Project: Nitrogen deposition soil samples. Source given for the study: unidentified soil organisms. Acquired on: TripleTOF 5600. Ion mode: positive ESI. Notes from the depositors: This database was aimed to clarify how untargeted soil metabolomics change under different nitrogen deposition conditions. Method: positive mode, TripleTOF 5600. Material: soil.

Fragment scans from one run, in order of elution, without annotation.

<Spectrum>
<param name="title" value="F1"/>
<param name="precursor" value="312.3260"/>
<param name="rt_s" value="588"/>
<mz>312.323 88.076 102.091 57.071 116.106 74.061 43.057 71.086 130.121 41.042 69.071 83.086 85.101 186.182 228.233 242.247 200.201 81.071 97.101 256.263 214.218 144.137 158.154 95.085 55.056 172.167 100.076 85.066 71.051 93.070 111.080 79.054 67.055 97.065 121.100 57.035</mz>
<rel_int>999 227 135 62 54 49 39 33 29 28 26 26 22 17 16 16 16 16 15 15 15 15 15 14 14 14 14 13 9 9 9 9 9 8 7 7</rel_int>
</Spectrum>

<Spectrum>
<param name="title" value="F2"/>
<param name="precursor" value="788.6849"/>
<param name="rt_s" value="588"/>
<mz>360.323 451.359 770.576 361.328 706.578</mz>
<rel_int>999 146 51 39 34</rel_int>
</Spectrum>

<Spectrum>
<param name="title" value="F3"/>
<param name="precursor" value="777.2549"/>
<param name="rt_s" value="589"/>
<mz>355.069 356.071 372.103 371.101 341.017 281.049 446.117 430.086 504.105 282.052 429.086 445.115 266.998 342.021 223.062 338.346 297.088 267.998 503.098 742.172 742.196 73.049 224.067 416.036 503.123 321.314 415.036 298.084 519.134 147.065 389.113 326.972 149.040 303.308 666.611 167.052</mz>
<rel_int>999 825 647 594 510 474 402 369 355 342 325 316 295 292 224 163 145 131 115 113 113 103 88 87 83 82 76 74 72 69 62 54 54 52 52 48</rel_int>
</Spectrum>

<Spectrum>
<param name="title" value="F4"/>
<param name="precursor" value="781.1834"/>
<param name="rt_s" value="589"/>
<mz>781.191 763.620 723.598 357.073 374.097 282.061 343.013 281.048 356.079 723.631 447.118 592.539 508.107 777.509 344.024 746.593 267.004 299.085 423.366 373.083 342.035 283.058 267.998 135.121 223.070 448.123 376.084 358.063 355.092 345.037 342.008 284.051 266.990 360.069 327.975</mz>
<rel_int>999 110 99 88 77 50 46 39 38 36 35 32 30 28 28 27 27 23 21 19 18 17 16 15 15 14 13 13 13 12 12 11 8 6 6</rel_int>
</Spectrum>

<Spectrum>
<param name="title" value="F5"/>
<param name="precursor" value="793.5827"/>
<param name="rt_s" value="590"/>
<mz>715.526 758.567 757.659 775.521 775.565 725.623 602.477 481.366 456.316 775.598 740.507 455.316 602.449 685.523 489.370 494.314 489.337 489.424 100.114 757.548 715.570 694.531 676.565 361.331 456.245 456.354 443.394 209.151 775.542 775.641 757.496 740.634 733.582 175.154 604.553 151.113</mz>
<rel_int>999 890 639 534 506 489 396 354 345 337 275 258 248 238 201 180 179 179 172 167 162 160 157 153 129 129 128 117 112 112 111 110 109 107 99 99</rel_int>
</Spectrum>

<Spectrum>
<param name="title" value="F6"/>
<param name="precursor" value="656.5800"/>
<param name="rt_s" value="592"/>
<mz>621.531 638.591 620.545 638.537 656.580 603.488 561.456 309.278 411.360 392.339 95.089 638.502 227.184 224.135 423.379 401.361 175.108 113.099 621.438 73.032</mz>
<rel_int>999 788 776 675 456 436 422 392 271 265 261 225 201 200 183 178 177 142 111 38</rel_int>
</Spectrum>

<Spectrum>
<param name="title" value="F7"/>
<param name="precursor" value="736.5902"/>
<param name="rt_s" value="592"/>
<mz>719.584 245.188 683.571 719.557 606.497 447.403 588.457 493.395 475.398 718.647 658.536 455.348 86.096 412.373 683.534 561.441 199.188 719.439 719.510 147.085 547.482 423.310 81.071</mz>
<rel_int>999 729 660 649 553 415 408 249 245 201 192 160 156 152 147 133 106 100 100 45 44 38 34</rel_int>
</Spectrum>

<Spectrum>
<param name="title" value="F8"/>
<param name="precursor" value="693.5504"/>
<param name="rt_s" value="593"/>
<mz>381.382 645.634 245.185 645.593 580.459 449.370 86.097 364.376 562.448 199.177 227.173 421.396 100.115 364.349 355.114</mz>
<rel_int>999 625 304 255 235 192 192 174 92 87 78 67 49 43 37</rel_int>
</Spectrum>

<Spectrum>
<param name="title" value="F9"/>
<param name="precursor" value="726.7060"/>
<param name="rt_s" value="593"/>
<mz>384.326 645.624 681.650 381.388 663.652 401.352 665.586 708.545 355.302 546.501 364.359 708.639 665.623 663.617 691.576 117.070 187.151 312.325 367.310 229.199 201.162 255.218 415.364 215.179 528.469 105.070 439.358 423.354 131.083 145.104 708.591 385.332 159.122 169.102 157.100 173.131</mz>
<rel_int>999 873 759 296 269 254 207 159 141 131 107 100 97 96 89 71 61 60 57 56 56 54 53 52 52 48 47 46 45 43 40 38 38 37 35 34</rel_int>
</Spectrum>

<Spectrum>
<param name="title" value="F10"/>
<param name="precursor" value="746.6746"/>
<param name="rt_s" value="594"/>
<mz>665.598 701.616 384.327 401.352 683.608 355.297 367.302 693.639</mz>
<rel_int>999 522 449 319 209 48 40 40</rel_int>
</Spectrum>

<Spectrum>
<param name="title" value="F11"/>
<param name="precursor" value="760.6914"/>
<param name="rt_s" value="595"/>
<mz>665.593 384.323 701.619 401.352 683.600 760.684 355.295 707.554 367.307</mz>
<rel_int>999 549 421 397 170 87 55 45 35</rel_int>
</Spectrum>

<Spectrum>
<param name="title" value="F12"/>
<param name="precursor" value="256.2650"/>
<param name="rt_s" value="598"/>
<mz>102.089 57.072 88.073 43.058 41.042 83.083 73.067 45.037 74.061</mz>
<rel_int>999 753 594 475 261 248 232 182 78</rel_int>
</Spectrum>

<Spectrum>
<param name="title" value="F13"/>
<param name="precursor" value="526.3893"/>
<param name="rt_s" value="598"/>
<mz>80.051 473.433 491.440 227.195 99.120 491.427 81.075</mz>
<rel_int>999 158 120 55 54 40 33</rel_int>
</Spectrum>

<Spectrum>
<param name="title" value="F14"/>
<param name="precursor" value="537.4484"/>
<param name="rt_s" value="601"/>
<mz>537.453 282.052 281.056 147.066 519.415 282.279 281.037 416.026 327.969 283.043 148.069 501.502 102.132 83.085 73.052</mz>
<rel_int>999 419 389 242 152 84 84 68 60 56 41 37 17 15 14</rel_int>
</Spectrum>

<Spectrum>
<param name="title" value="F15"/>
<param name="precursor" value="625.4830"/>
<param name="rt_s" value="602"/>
<mz>590.492 301.185 181.124 308.292 607.541 589.555 319.191 607.481 607.578 397.338 217.124 347.193 565.463 111.043 145.105 325.230 409.376 340.296 327.272 181.117 177.127 284.305 95.085 135.116 205.133 427.358 423.358 187.143 83.087 590.457 107.084 163.111 608.495 553.507 407.344 252.207</mz>
<rel_int>999 883 839 752 690 640 442 406 406 394 388 368 353 243 238 238 200 182 179 177 176 167 161 153 142 136 136 135 135 120 102 84 81 78 67 52</rel_int>
</Spectrum>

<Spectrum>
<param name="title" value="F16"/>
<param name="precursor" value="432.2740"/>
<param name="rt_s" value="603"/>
<mz>60.085 119.086 95.084 176.081 149.098 135.084 133.086 46.069</mz>
<rel_int>999 675 395 215 198 188 62 55</rel_int>
</Spectrum>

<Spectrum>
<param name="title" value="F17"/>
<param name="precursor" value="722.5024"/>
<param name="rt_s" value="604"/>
<mz>722.500 677.430 687.566 387.329 402.369 687.614 651.508 386.326 705.464 687.450 669.522 668.590 625.503 547.293 533.490 393.313 381.385 704.517 669.458 669.600 385.324 123.115 95.084 686.579 669.624 663.621 627.462 607.394 177.121</mz>
<rel_int>999 586 455 324 313 182 177 170 138 136 135 134 130 122 120 103 102 92 90 90 68 58 51 45 45 45 43 43 23</rel_int>
</Spectrum>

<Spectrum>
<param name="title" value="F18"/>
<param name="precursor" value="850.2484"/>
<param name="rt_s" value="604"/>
<mz>355.070 371.100 429.089 341.015 445.115 281.052 815.206 415.040 266.999 519.141 297.082 223.063 503.095 221.082 73.049 577.119 364.359 427.273</mz>
<rel_int>999 718 433 335 334 255 222 143 138 115 94 83 61 44 43 41 35 31</rel_int>
</Spectrum>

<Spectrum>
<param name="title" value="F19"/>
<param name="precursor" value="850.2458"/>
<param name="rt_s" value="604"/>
<mz>355.069 371.099 445.118 341.017 850.256 429.086 281.050 266.999 223.065 297.081 815.218 503.109 815.189 519.143 147.067 815.543 358.307 415.035 73.048 207.032 221.083 503.090</mz>
<rel_int>999 707 329 327 307 270 248 118 89 84 70 64 56 47 46 45 44 44 38 38 38 35</rel_int>
</Spectrum>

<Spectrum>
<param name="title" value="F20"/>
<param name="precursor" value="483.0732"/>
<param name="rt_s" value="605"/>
<mz>81.072</mz>
<rel_int>999</rel_int>
</Spectrum>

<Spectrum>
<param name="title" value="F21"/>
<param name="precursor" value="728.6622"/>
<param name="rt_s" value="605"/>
<mz>665.591 384.327 683.613 401.359 728.662 401.343 683.586 647.650 355.285 710.607 131.085 665.493 710.574 683.675 665.646 548.486 382.398</mz>
<rel_int>999 437 308 213 208 148 134 122 78 50 47 40 37 36 35 32 30</rel_int>
</Spectrum>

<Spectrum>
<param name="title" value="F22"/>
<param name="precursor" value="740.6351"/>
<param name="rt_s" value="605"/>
<mz>645.615 681.650 723.602 705.586 381.386 663.621 663.646 681.629 728.522 263.236 337.309 740.632 384.323 705.641 351.295 319.299 355.315 681.690 705.478 369.308 704.611 705.616 401.340 137.132 364.371 149.129 327.259 687.593 287.275 100.114 151.108</mz>
<rel_int>999 501 439 368 277 215 199 195 150 136 131 128 103 99 93 88 88 73 66 59 49 49 37 36 35 34 34 32 31 31 30</rel_int>
</Spectrum>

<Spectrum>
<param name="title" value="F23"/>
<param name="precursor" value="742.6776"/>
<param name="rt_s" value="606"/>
<mz>665.598 384.326 683.599 401.346 683.660 647.645 382.387 255.221 355.300 697.638 131.087 706.585 706.627 707.537 689.633 647.569 470.330</mz>
<rel_int>999 521 452 244 225 192 105 67 57 56 54 50 50 37 37 36 31</rel_int>
</Spectrum>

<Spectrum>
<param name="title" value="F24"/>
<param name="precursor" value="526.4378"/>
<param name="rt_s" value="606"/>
<mz>526.438 80.050 508.486 97.100</mz>
<rel_int>999 546 179 39</rel_int>
</Spectrum>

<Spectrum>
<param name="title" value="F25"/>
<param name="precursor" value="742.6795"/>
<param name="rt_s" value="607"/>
<mz>665.595 384.329 401.350 683.613 665.556 707.591 647.644 683.574 683.665 647.596 689.557 105.068 619.632 367.305</mz>
<rel_int>999 639 531 348 129 107 80 76 67 47 38 37 36 35</rel_int>
</Spectrum>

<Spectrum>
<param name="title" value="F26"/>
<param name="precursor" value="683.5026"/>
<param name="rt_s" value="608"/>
<mz>665.596 384.326 401.352 647.633 355.299 620.613 638.626 382.386 367.299 105.070</mz>
<rel_int>999 521 383 143 73 71 41 33 31 31</rel_int>
</Spectrum>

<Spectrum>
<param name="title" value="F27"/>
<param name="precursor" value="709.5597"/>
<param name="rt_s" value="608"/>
<mz>709.559 705.593 646.631 664.635 673.680 381.384 691.636 646.612 437.332 691.580 673.646 691.486 705.659</mz>
<rel_int>999 380 159 141 96 58 43 33 32 23 20 17 15</rel_int>
</Spectrum>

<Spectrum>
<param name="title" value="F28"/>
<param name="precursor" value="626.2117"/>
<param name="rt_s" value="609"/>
<mz>591.491 608.568 355.070 573.485 371.102 608.492 317.252 281.056 313.275 267.006 590.569 223.067 221.085 395.287 609.472 341.011 335.258 297.083 363.274 311.267 123.115 608.410 608.510 95.088 590.521 590.493 147.118 313.293 121.101 241.201 105.072 371.126 311.256 73.050</mz>
<rel_int>999 994 754 685 500 398 351 345 331 320 218 201 200 178 133 132 131 123 102 95 89 88 88 87 87 65 65 63 59 56 55 52 47 46</rel_int>
</Spectrum>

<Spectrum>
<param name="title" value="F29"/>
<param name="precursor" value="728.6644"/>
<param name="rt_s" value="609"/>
<mz>665.597 683.601 384.328 401.352 355.306 683.663 708.598 692.617 711.545</mz>
<rel_int>999 477 385 308 84 61 46 33 31</rel_int>
</Spectrum>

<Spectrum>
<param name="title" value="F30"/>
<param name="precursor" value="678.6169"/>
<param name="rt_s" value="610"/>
<mz>397.342 678.613 121.066 643.603 661.457 359.262 660.572 643.540 133.092 298.274 661.492 660.545 179.177 80.051 147.080 257.185 297.262 149.130 184.075 201.165 408.333 177.114 381.342 161.100 642.592 625.454 155.083 339.275 313.243 135.079 277.216 171.106 247.202 151.151 411.357 97.064</mz>
<rel_int>999 398 204 203 168 165 131 111 109 88 75 75 73 72 71 70 69 67 64 62 59 58 57 55 55 55 54 54 51 51 48 48 46 45 44 43</rel_int>
</Spectrum>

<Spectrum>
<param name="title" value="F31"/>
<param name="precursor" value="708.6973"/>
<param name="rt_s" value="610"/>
<mz>645.620 381.380 663.624 663.650 645.643 397.350 621.477 706.331 649.660 364.354 645.588 100.113</mz>
<rel_int>999 785 620 620 458 179 140 90 57 54 43 34</rel_int>
</Spectrum>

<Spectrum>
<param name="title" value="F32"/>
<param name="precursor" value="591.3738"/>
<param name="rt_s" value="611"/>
<mz>195.035 116.968 591.370 173.081 574.397 574.307 574.282 134.979 573.484</mz>
<rel_int>999 190 66 65 59 53 47 40 35</rel_int>
</Spectrum>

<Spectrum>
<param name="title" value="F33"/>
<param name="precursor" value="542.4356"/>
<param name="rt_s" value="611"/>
<mz>542.433 524.437 525.409 524.467 158.088 140.071 525.477 176.093 219.175 177.115 133.087 85.107 506.426 109.105 98.060 89.063 507.452 266.246 81.074 147.121 80.052</mz>
<rel_int>999 367 254 169 124 116 113 82 73 66 57 57 55 51 49 46 28 20 17 15 11</rel_int>
</Spectrum>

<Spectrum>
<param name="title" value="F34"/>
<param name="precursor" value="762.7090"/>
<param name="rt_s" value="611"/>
<mz>397.343 667.611 121.065 703.622 685.604 402.364 385.323 275.273 396.097 667.577 243.180 313.255 665.571 147.082 135.086</mz>
<rel_int>999 238 180 178 114 95 89 72 58 52 51 48 37 35 34</rel_int>
</Spectrum>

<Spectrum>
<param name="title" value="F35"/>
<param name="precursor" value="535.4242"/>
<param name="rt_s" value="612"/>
<mz>332.296 248.203 290.244 281.050 535.423 415.041 518.218 519.147 281.068 503.117 94.067 381.285 326.966 173.091</mz>
<rel_int>999 475 454 278 274 218 190 108 80 67 46 35 32 31</rel_int>
</Spectrum>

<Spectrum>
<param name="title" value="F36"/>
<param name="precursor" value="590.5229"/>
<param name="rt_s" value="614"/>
<mz>573.279 373.179 573.305 572.486 173.082 201.110 573.409 111.045 271.221 399.361 291.223 45.039 71.087 175.097 133.084 123.120 80.050 97.104 109.102 183.103 174.083</mz>
<rel_int>999 620 471 295 260 245 236 207 163 148 126 116 104 98 85 82 66 49 39 33 33</rel_int>
</Spectrum>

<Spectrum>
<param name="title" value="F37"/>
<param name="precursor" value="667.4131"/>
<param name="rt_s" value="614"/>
<mz>599.419 649.646 621.413 384.324 649.587 621.387 386.354 667.411 105.069 383.404 403.367 622.418 385.316 381.388 649.482</mz>
<rel_int>999 390 182 111 108 100 83 79 55 55 47 47 42 37 36</rel_int>
</Spectrum>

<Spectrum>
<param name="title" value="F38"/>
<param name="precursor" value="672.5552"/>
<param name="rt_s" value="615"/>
<mz>654.605 609.489 165.093 373.327 402.356 389.366 385.329 672.559 372.333 384.329 636.594 655.498 649.494 618.565 655.554 649.464 619.498 105.072 223.145 372.312 205.117 135.115 133.064 283.290 636.575 637.534 609.453</mz>
<rel_int>999 649 282 239 198 184 152 121 114 91 70 64 63 62 48 47 46 41 37 36 36 32 32 31 31 31 31</rel_int>
</Spectrum>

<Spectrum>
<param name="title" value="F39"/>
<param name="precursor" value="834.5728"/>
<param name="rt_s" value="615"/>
<mz>834.568 817.541 799.531 688.639 543.373 653.597 443.276 313.268 781.527 372.357 425.278 469.328 799.480 701.631 781.559 199.130 372.321 339.244 799.596 387.265 670.509 335.283 573.492 525.353</mz>
<rel_int>999 479 362 94 87 82 70 66 60 46 41 35 34 32 30 26 26 24 23 21 21 19 19 15</rel_int>
</Spectrum>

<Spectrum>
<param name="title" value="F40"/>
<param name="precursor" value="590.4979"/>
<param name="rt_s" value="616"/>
<mz>573.282 572.462 173.081 373.187 149.094 573.407 71.089 80.056 155.069 291.230 111.041 201.112 590.501 247.196 82.071 107.087 183.097 95.085 89.061 280.259 173.068</mz>
<rel_int>999 316 279 198 161 140 130 105 100 100 93 83 71 69 66 61 60 57 55 49 39</rel_int>
</Spectrum>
